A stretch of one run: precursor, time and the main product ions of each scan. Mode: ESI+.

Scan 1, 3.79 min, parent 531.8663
mz_values = { 114.0919, 209.1655, 227.1754, 228.1598, 321.2654, 322.2486, 339.2752, 340.2607, 341.2436, 434.3495, 435.3328, 436.3270, 452.3589, 453.3473, 454.3347, 455.3305, 511.8698, 531.8667 };
intensity_values = { 25, 45, 16, 25, 9, 46, 16, 15, 29, 9, 22, 11, 19, 16, 11, 4, 4, 100 };

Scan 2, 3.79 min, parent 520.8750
mz_values = { 114.0919, 209.1655, 227.1754, 228.1598, 321.2654, 322.2486, 339.2752, 340.2607, 341.2436, 398.7873, 434.3495, 435.3328, 436.3270, 452.3589, 453.3473, 454.3347, 455.3305, 511.8698 };
intensity_values = { 55, 98, 34, 55, 19, 100, 36, 32, 63, 7, 19, 48, 24, 42, 35, 24, 9, 8 };

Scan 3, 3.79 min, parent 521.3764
mz_values = { 114.0919, 209.1655, 227.1754, 228.1598, 321.2654, 322.2486, 339.2752, 340.2607, 341.2436, 398.7873, 434.3495, 435.3328, 436.3270, 452.3589, 453.3473, 454.3347, 455.3305, 511.8698 };
intensity_values = { 55, 98, 34, 55, 19, 100, 36, 32, 63, 7, 19, 48, 24, 42, 35, 24, 9, 8 };

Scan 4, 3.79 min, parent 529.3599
mz_values = { 350.2274, 519.8541, 520.3534, 520.8748, 529.3605 };
intensity_values = { 12, 18, 16, 25, 100 };

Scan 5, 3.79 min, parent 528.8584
mz_values = { 350.2274, 519.8541, 520.3534, 520.8748, 528.8585 };
intensity_values = { 6, 10, 8, 13, 100 };

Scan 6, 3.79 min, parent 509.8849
mz_values = { 114.0919, 209.1655, 227.1754, 228.1598, 321.2654, 322.2486, 339.2752, 340.2607, 341.2436, 398.7873, 434.3495, 435.3328, 436.3270, 452.3589, 453.3473, 454.3347, 455.3305 };
intensity_values = { 55, 98, 34, 55, 19, 100, 36, 32, 63, 7, 19, 48, 24, 42, 35, 24, 9 };

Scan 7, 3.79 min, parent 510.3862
mz_values = { 114.0919, 209.1655, 227.1754, 228.1598, 321.2654, 322.2486, 339.2752, 340.2607, 341.2436, 398.7873, 434.3495, 435.3328, 436.3270, 452.3589, 453.3473, 454.3347, 455.3305 };
intensity_values = { 55, 98, 34, 55, 19, 100, 36, 32, 63, 7, 19, 48, 24, 42, 35, 24, 9 };

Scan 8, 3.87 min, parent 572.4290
mz_values = { 341.2442 };
intensity_values = { 100 };

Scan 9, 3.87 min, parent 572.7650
mz_values = { 341.2442 };
intensity_values = { 100 };

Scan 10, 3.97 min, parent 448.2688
mz_values = { 435.3336, 448.2694 };
intensity_values = { 18, 100 };

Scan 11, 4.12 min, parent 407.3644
mz_values = { 131.0495, 133.0647, 145.0653, 147.0440, 149.0603, 159.0443, 173.0604, 175.0395, 176.0709, 179.0855, 190.0873, 197.0960, 213.0912, 215.1068, 232.1332, 250.1441, 274.0718, 390.1558 };
intensity_values = { 10, 7, 6, 18, 12, 51, 13, 8, 13, 9, 6, 17, 9, 81, 100, 12, 6, 11 };

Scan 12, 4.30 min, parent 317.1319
mz_values = { 151.0333 };
intensity_values = { 100 };

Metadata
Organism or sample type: Bacillus
MS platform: Waters Vion IMS QTof
Material: fermentation broth supernatant
Strain: Bacillus phylogenetic group B2
Extract: ethyl acetate
Sample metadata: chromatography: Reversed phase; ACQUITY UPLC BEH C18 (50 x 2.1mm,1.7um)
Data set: Metabolomics and Molecular Networking-Guided Screening of Bacillus-Derived Bioactive Compounds Against a Highly Lethal Vibrio Species
